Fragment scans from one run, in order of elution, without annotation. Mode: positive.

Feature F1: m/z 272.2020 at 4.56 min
272.2011(100),159.0630(48),172.0710(19),270.1859(19),184.0710(15),185.0775(10),160.0674(7),173.0765(4),186.0815(4),175.0573(3)

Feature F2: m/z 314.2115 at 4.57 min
314.2108(100),159.0636(61),175.0564(40),160.0669(28),184.0688(28),172.0700(27),296.1975(23),162.0490(21),188.0670(20),189.0648(12),245.1008(12),212.1014(11),198.0840(11),216.1049(11),196.0704(10),199.0877(10),214.0856(8),146.0569(7),147.0518(7),158.0552(7),197.0803(7),161.0767(7)

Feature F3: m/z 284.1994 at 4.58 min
186.0505(100),175.0577(60),284.2023(38),184.0706(35),159.0658(31),188.0645(28),185.0783(26),174.0488(21),147.0590(21),172.0685(16),146.0547(13),176.0655(11),162.0499(10),202.0838(9),199.0946(9),214.0893(9),160.0686(8),173.0716(8),201.0758(7),189.0775(6),148.0662(6),200.0534(5)

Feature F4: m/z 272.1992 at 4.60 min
272.1988(100),159.0625(57),270.1837(24),184.0712(19),186.0559(18),172.0729(12),175.0553(10),185.0780(6),146.0546(6),173.0747(5),160.0668(4),187.0518(4),202.0796(3),200.0641(3),147.0591(2),198.0891(2)

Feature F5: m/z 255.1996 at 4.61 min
155.1057(100),186.0413(95),188.0669(86)

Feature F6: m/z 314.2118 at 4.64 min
314.2110(100),159.0631(55),172.0674(23),160.0627(18),184.0712(17),175.0605(15),296.1992(13),158.0528(11),225.0426(10),162.0525(10),216.1029(10),185.0698(9),312.2122(8),188.0689(8),176.0594(8),207.0334(7),297.2091(7),210.0874(7),223.0689(6),281.0699(6),146.0575(5),197.0826(5)

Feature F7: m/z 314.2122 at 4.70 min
314.2108(100),159.0613(33),175.0565(23),162.0492(14),173.0731(11),198.0874(11),185.0764(11),184.0713(11),172.0739(9),188.0657(9),158.0548(8),174.0500(7),176.0607(7),224.1075(7),212.1044(6),196.0728(6),312.2214(6),186.0531(6),296.1997(6),183.0667(5),146.0568(5),160.0708(5)

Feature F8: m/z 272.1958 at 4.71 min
272.1960(100),159.0607(46),185.0785(41),270.1837(40),175.0590(28),184.0716(14),172.0715(13),186.0608(8),173.0712(7),147.0592(7),146.0483(7),175.1403(6),183.0736(6),174.0428(5),242.1454(5),201.0782(5),109.1007(5),198.0923(5),255.1793(5),172.9538(5),188.0714(4),160.0875(3)

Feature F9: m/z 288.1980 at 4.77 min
288.1980(100),175.0585(32),188.0674(9),286.1842(8),186.0517(7),147.0616(4),176.0633(4),146.0528(3),189.0727(2)

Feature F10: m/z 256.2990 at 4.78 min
256.2999(100),186.0519(38),210.0763(10),221.0241(10),131.1568(9),135.1065(9),153.1275(8),227.1404(6),200.0686(4)

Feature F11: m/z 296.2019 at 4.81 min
296.2032(100),159.0633(48),172.0712(44),210.0892(33),183.0654(22),184.0725(17),211.0908(12),196.0707(12),198.0891(10),160.0706(9),185.0797(9),186.0877(8),224.1055(7),212.1023(5),197.0772(5),173.0754(5),145.0481(4),158.0567(3),168.0779(3),85.0113(2),155.0663(2),213.1039(2)

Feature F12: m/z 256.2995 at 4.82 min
256.3005(100),201.0738(26),175.0565(23),186.0566(13),130.1514(6),184.1107(5),200.0988(5),200.0356(5)

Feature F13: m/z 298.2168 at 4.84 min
298.2159(100),172.0699(42),159.0633(32),184.0719(19),296.2029(16),185.0795(13),210.0858(10),186.0869(8),158.0575(5),173.0706(4),175.0590(4),212.1064(4),198.0891(4),168.0781(4),174.0486(3),196.0797(3),176.0702(3),211.1036(2),144.0375(2),152.1354(2),257.2330(2),162.0818(2)

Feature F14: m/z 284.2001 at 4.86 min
186.0513(100),175.0584(31),188.0665(18),146.0529(7),200.0677(6),174.0522(6),202.0839(6),214.0896(5),284.1959(4)

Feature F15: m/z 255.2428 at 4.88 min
130.1481(100),173.1598(37),131.1569(21),186.0566(15),153.0487(14),156.1386(14),83.0710(14),188.0672(12),146.0565(10),175.0565(9)

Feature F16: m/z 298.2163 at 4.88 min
298.2161(100),159.0609(46),184.0695(24),172.0709(22),185.0799(18),296.1963(9),168.0767(8),173.0780(7),211.0873(5),198.0863(5),186.0847(5),214.1186(5),175.0565(4),199.0901(2),212.1022(2),196.0706(2),210.0863(2),97.0797(2),176.0736(2),130.0496(2),160.0672(2)

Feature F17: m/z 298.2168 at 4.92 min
298.2155(100),159.0615(39),184.0722(29),185.0782(13),172.0705(12),186.0851(8),296.1975(8),183.0626(4),173.0708(4),198.0887(4),168.0765(4),197.0783(3),145.0514(3),210.0954(3),214.1213(3),160.0625(2),158.0576(2),211.0913(2),212.0964(2)

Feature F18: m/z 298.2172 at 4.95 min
298.2158(100),159.0622(32),184.0723(24),185.0783(20),172.0714(19),168.0759(5),160.0698(5),173.0767(5),186.0828(5),198.0923(5),210.0887(5),296.2050(4),200.1063(3),145.0489(2),211.0929(2),196.0704(2),175.0564(2),183.0654(2)

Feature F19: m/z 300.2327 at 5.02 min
300.2308(100),298.2153(60),159.0623(30),184.0716(17),172.0714(16),185.0769(8),173.0745(5),186.0842(4),168.0766(3),160.0688(3)

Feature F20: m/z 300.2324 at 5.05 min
300.2318(100),298.2161(68),159.0630(33),184.0717(22),172.0709(17),185.0786(16),186.0824(9),160.0645(6),168.0758(5),198.0872(4)

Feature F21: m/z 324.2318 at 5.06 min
324.2307(100),198.0901(25),172.0678(17),159.0574(12),185.0718(11),184.0732(9),297.1960(5),114.0296(5),211.0929(4),210.0846(4),224.1003(4),146.0518(4),186.0933(4),183.0654(4),307.1425(4),178.0207(3),199.0835(3),240.1365(3),160.0693(3),191.0509(3),198.1735(3),203.0397(3)

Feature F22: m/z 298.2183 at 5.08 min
298.2182(100),184.0719(30),159.0620(23),185.0793(19),172.0704(16),186.0851(6),198.0871(4),168.0748(4),173.0756(2),160.0684(2),158.0539(2)

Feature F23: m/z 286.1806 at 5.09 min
286.1787(100),186.0522(68),175.0575(44),188.0671(24),146.0535(15),147.0588(11),201.0751(10),202.0809(9),189.0728(8),176.0605(7),174.0474(7),187.0489(4),200.0692(4),214.0830(3),130.0568(3)

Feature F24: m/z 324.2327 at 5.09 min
324.2342(100),172.0714(47),198.0885(37),159.0621(32),160.0671(19),184.0715(18),185.0773(14),173.0798(12),199.0932(12),212.1037(10),200.1077(7),186.0825(6),170.9899(6),99.0493(5),134.0860(5),183.0694(5),242.1461(5),180.0764(5),210.0877(5),283.0289(5),263.1033(4),187.0945(4)

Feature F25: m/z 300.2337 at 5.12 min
300.2326(100),159.0621(28),298.2162(26),172.0712(15),184.0705(12),185.0780(7),186.0838(4),173.0758(4),160.0649(2),168.0788(1)

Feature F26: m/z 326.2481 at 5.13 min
326.2487(100),324.2302(42),172.0704(30),198.0879(18),184.0719(13),159.0634(13),185.0768(11),173.0797(10),145.0412(6),186.0850(5),160.0723(5),199.0952(4),256.1790(3),174.0795(2),212.1057(2),146.0205(2),200.0930(2),210.0886(2),224.1052(2),225.1116(2)

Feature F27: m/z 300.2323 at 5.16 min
300.2316(100),298.2138(42),159.0623(32),184.0708(17),172.0733(8),185.0737(6),261.3073(5),160.0633(4),198.0838(4),175.0648(3),186.0676(3),258.1535(3),174.0458(3),229.1333(3),298.3518(3),158.0492(3),148.0508(3),188.0710(3),260.0723(3),215.1783(2),263.1239(2),113.1328(2)

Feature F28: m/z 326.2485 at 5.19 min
326.2501(100),324.2322(57),172.0714(29),184.0694(21),198.0872(17),159.0634(13),185.0805(11),173.0744(11),199.0951(8),160.0708(5),200.0997(4),186.0689(4),225.1074(4),210.0893(3),183.0634(3),146.0238(3),168.0786(2)

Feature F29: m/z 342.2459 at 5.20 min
342.2426(100),340.2288(42),159.0625(31),172.0689(30),173.0805(27),224.1058(26),184.0764(24),185.0811(21),198.0883(18),231.1162(14),188.0675(14),200.1102(13),161.0617(12),199.0905(12),229.1339(12),168.0687(10),162.0445(10),212.1042(10),112.1048(9),130.0571(9),183.0746(9),214.0707(9)

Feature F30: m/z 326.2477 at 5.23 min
326.2497(100),324.2302(56),172.0706(42),159.0615(20),184.0730(17),198.0888(17),185.0785(12),173.0784(10),160.0692(10),186.0862(6),199.0945(6),210.0872(4),168.0718(4),212.1043(4),183.0658(4),225.1064(2),200.1026(2)

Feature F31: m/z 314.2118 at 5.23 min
314.2157(100),175.0582(38),188.0642(25),149.0148(23),312.2025(21),159.0636(18),174.0535(16),91.0434(13),176.0534(11),245.1122(9),189.0722(8),272.2034(8),263.1221(8),200.0631(6),210.0835(6),172.0861(6),296.3219(6),305.1281(6),198.0915(5),227.0891(5),168.0724(5),193.0303(5)

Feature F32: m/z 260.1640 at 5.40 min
260.1602(100),175.0578(59),188.0657(30),172.0583(8),186.0493(8),176.0644(8),174.0793(7),143.0748(7),146.0563(7),131.0618(6),159.0605(6),189.0720(6),204.1767(4),119.0670(4),162.0409(4),258.1560(3)

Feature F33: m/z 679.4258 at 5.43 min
181.1551(100),153.1214(90),171.1330(88),199.1659(75),163.1430(47),135.1100(20),293.1193(15),257.1011(14),200.1681(13),182.1543(12),111.0630(12),154.1271(11),171.0595(10),275.1082(10),239.0853(9),164.1468(9),129.0473(8),85.0148(7),189.1467(7),107.0740(6),115.0972(6),217.1816(6)

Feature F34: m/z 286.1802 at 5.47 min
286.1762(100),175.0572(69),186.0503(55),188.0669(21),146.0487(19),189.0686(8),187.0569(8),147.0542(6),152.0642(5),284.3331(5),198.1195(4),202.0789(4),284.1877(4),147.1135(4),160.0346(3),174.0488(3),197.0174(3),203.0849(3),214.1053(3),134.0488(3),190.0740(3),200.0712(3)

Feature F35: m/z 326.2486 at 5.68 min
326.2461(100),159.0616(34),184.0717(19),172.0704(13),185.0782(11),186.0897(8),198.0893(7),160.0669(6),151.1459(5),245.1106(5),168.0812(4),273.1328(4),263.1133(4),228.1360(3),180.1703(3),186.2269(3),190.0258(3),146.0539(3),229.0945(3),158.0571(3),324.2166(3),213.1910(3)

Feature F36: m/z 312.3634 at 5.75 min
312.3621(100),188.0671(25),175.0565(10),186.0583(10),85.0877(8),230.1574(7),268.1941(6),225.1084(6),200.0673(6),176.0700(5),189.0738(5),121.0930(4),310.3268(4)

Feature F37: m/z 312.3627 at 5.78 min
312.3617(100),175.0568(11),149.0063(7),88.0116(7),174.0542(7),277.0766(7),199.0629(6),188.0670(6),183.0741(6),213.0795(5),186.0642(5),223.0662(5),230.1089(5),149.1231(4),146.0453(3)

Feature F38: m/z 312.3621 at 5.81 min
312.3636(100),175.0567(8),135.1142(5),212.0669(5),202.0785(5),227.1024(4),295.0358(4),197.0986(3),200.0629(3),107.9523(3),98.9733(3),172.0754(3),188.0674(3),199.0543(3),179.0005(2),156.0683(2),186.0723(2)

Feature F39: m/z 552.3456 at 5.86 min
357.1880(100),409.2955(99),211.1281(67),385.2173(33),283.2762(31),163.1434(25),171.1338(23),239.1632(22),247.2318(18),410.3031(18),354.3315(17),199.1630(16),219.0202(16),340.3110(15),345.2003(15),181.1475(14),191.0162(14),443.5257(14),245.0716(13),222.2108(13),286.1802(12),358.1935(12)

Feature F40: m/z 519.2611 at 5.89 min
519.2586(100),251.0566(12),307.1153(11),364.1804(10),363.1735(9),205.0614(8),200.0987(7),205.8014(7),364.0190(6),242.0569(5),419.2342(5),475.2982(5),369.3896(5),238.0571(5),295.1997(5)

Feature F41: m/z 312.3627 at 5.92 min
312.3605(100),175.0595(7),189.0760(7),174.0461(6),69.0517(5),297.3285(4),186.0361(4),188.0639(4),162.0494(3),296.3179(3),303.1602(3),145.0492(3),146.0567(3),287.2378(3),270.1710(3)

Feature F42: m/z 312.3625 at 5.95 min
312.3618(100),175.0613(11),192.0569(6),147.0675(5),296.3328(5),269.1972(5),186.0334(4),188.0847(4),297.3502(3),146.0488(3),186.0546(3)

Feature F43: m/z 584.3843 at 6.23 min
584.3839(100),385.2291(15),582.3785(12),139.0402(11),438.3467(10),350.3002(9),437.3404(9),291.1843(8),169.0787(8),528.3267(8),123.1151(7),289.1647(7),422.2560(7),435.3302(7),439.2547(7),413.2796(7),541.3872(7),300.2159(7),438.4802(7)

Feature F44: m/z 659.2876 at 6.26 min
659.2849(100),133.0545(7),391.1582(7),589.4506(7),84.0442(7),447.2779(7),227.1308(5),582.2612(5)

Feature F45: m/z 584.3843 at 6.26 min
584.3812(100),385.2191(17),169.0449(15),437.3239(13),239.1650(9),298.1860(9),333.1790(9),221.1474(8),120.0709(8),442.3308(8),85.0877(7),267.2166(7),249.1492(6),386.2274(6),582.5332(6),300.2479(6),328.9458(6),377.2592(6),177.1035(5),238.1554(5),558.9365(5),579.7415(5)

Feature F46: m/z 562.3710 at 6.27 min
562.3659(100),199.1639(39),181.1505(27),163.1416(15),293.1989(13),188.1021(12),227.1981(11),164.1495(11),398.9051(11),373.8869(10),559.4791(10),182.1697(9),209.1895(9),261.1117(9),89.0434(8),269.2075(8),475.3259(8),524.2740(7),228.2081(7),259.2404(7),277.2147(7),287.8967(6)

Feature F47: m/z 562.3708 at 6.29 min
562.3710(100),199.1666(15),163.1398(13),171.1228(12),181.1544(11),83.0649(10),172.0999(9),559.4001(9),179.1363(8),261.1316(8),175.0898(7),217.1647(7),111.0672(7),560.3677(7),64.0843(6),288.0367(6),153.1429(6),164.1450(6),191.1740(6),241.1843(5),263.2372(5),299.1106(5)

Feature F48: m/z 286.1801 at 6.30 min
186.0515(100),175.0592(88),188.0647(29),272.1974(24),176.0603(15),201.0732(14),187.0514(12),273.2138(12),172.0664(11),284.3003(11),270.1699(11),154.0515(11),189.0821(10),146.0511(9),210.0750(9),162.0488(8),174.0622(8),147.0626(8),271.1872(8),183.0651(8),156.0358(7),258.1638(7)

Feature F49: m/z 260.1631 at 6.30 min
260.1605(100),175.0565(53),188.0704(17),130.0637(11),146.0545(10),147.0712(10),148.0660(9),258.1530(9),187.0453(8),176.0688(8),200.0711(8),132.0707(7)

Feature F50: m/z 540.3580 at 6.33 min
540.3528(100),215.1406(9),207.1016(9),159.0684(8),133.0764(8),283.0284(7),326.2686(7),277.1400(6),356.2285(6),503.2959(6),273.2592(6),262.1732(6),129.0987(5),286.1849(5),211.0835(5),261.1730(5),481.2355(5),538.3037(5),493.2651(4),324.1306(4)

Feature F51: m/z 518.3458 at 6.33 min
518.3453(100),161.0928(11),286.1360(11),249.1287(10),379.2296(10),327.1788(9),266.1307(9),378.2249(9),405.1926(8),481.2495(8),516.3682(7),212.0941(7),239.0904(7),248.1280(7),486.2966(7),325.1872(7),199.0897(7)

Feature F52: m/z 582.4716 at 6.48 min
368.3532(100),311.2898(64),369.3518(52),582.4744(25),327.2253(23),312.3060(21),565.3591(19),206.1215(13),301.1984(13),166.1565(13),102.0731(12),281.1552(12),394.3708(12),286.1795(12),284.1989(11),288.1021(11),370.3602(11),451.2633(11),415.2238(11),123.1110(10),317.1913(10),331.0994(10)

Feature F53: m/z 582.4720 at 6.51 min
368.3513(100),311.2959(28),369.3477(24),312.3017(12),108.0714(11),102.0796(9),452.4426(9),244.1441(8),327.2257(8),341.1378(8),350.3706(7),496.2719(7),402.2606(7),123.1147(7),133.0252(6),359.1587(6),368.7162(6),394.3885(5)

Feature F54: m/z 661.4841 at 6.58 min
661.4879(100),385.2227(16),659.3353(13),439.2150(12),327.0772(9),243.9460(9),495.3657(8),344.1717(7),390.0579(7),302.1410(7),607.4166(7),399.2636(7),307.0302(6),433.2242(6),615.4067(6),384.1261(5),288.2443(5),308.1761(5),346.2323(5),608.4060(5),551.3326(5),495.2588(4)

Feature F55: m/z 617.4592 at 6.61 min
617.4584(100),174.0464(7),208.0578(7),260.1658(6),367.2622(6),579.3139(6),312.3072(6),586.3771(6),552.0130(5),176.0706(5),211.1030(5),153.0886(5),614.5680(5),282.1191(4),215.1230(4),265.1762(4),331.2515(4),261.1537(4),286.1806(4),549.3505(4),579.1912(4)

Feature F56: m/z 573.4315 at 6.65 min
573.4322(100),288.2003(11),330.2079(7),514.3400(7),222.1443(6),208.0484(6),307.2584(6),286.1911(5),277.1516(5),108.0451(4),145.9489(4),530.3055(4),203.0949(4),302.2344(4),270.2026(4),271.1989(4),570.3530(4)

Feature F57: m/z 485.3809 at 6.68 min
485.3815(100),346.6590(10),467.3568(9),424.3147(8),225.1570(8),482.4834(7),483.3946(6),482.2657(5)

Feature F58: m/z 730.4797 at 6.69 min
686.4434(100),685.4489(39),687.4442(35),210.1040(9),509.6677(9),509.3368(8),728.5035(6),83.0712(6),422.2427(6),273.1658(5),387.9328(5),188.0940(5),372.1647(5),727.4716(5),289.1646(5),402.2874(5),689.4511(5),334.1815(5),682.2935(5),688.4598(5),269.2190(4),398.3339(4)

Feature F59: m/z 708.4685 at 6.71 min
708.4689(100),177.1037(22),496.2724(20),144.0758(17),607.3824(16),146.0875(15),376.3213(13),195.1169(11),172.1089(10),428.3015(10),479.2535(10),497.2810(10),166.0746(10),314.2358(10),249.1697(9),705.9018(9),706.5116(8),164.1416(8),601.5215(8),123.1077(8),133.0841(8),260.1653(8)

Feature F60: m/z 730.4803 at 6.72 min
686.4375(100),685.4400(42),687.4416(35),730.4859(35),688.4483(19),144.0723(12),252.9572(10),270.1746(9),328.2645(9),374.2079(9),272.1684(9),250.1165(8),252.8660(8),265.1549(8),177.1122(8),303.1713(8),385.2499(8),286.1908(8),419.2086(7),202.1782(7),502.3255(7),333.1775(7)

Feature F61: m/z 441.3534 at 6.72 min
441.3580(100),105.0575(11),222.8954(11),311.2936(11),347.1688(9),233.2334(9),324.2349(9),341.2441(8),393.3618(8),399.2495(8),357.1445(7)

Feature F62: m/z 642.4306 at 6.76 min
642.4238(100),144.0755(10),122.0558(8),263.1549(8),391.1895(8),166.0825(7),215.0847(7),238.1257(6),630.0684(6),283.2539(6),622.0782(6),313.3206(6),354.3545(5),445.2847(5),287.1723(5),240.1464(5),261.1115(5),321.3254(5),333.1798(5),401.2507(5),543.4035(5),555.5206(5)

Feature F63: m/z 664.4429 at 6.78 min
664.4390(100),495.2648(64),551.3197(62),383.1403(35),439.2046(32),496.2628(29),608.3858(19),552.3281(17),607.3869(16),440.2058(11),166.0743(10),327.0795(8),144.0678(8),251.0396(8),384.1407(7),307.1010(7),177.1085(7),613.3336(6),239.1539(5),607.1454(5),385.1451(5),161.1091(5)

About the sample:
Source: Pseudomonas aeruginosa
Mass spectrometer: microTOF LC
Preparation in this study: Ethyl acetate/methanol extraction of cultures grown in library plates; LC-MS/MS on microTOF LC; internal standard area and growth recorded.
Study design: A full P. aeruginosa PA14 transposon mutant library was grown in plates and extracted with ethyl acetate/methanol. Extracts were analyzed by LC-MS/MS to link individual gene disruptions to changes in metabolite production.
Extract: ethyl acetate/methanol
Strain: PA14
Genotype: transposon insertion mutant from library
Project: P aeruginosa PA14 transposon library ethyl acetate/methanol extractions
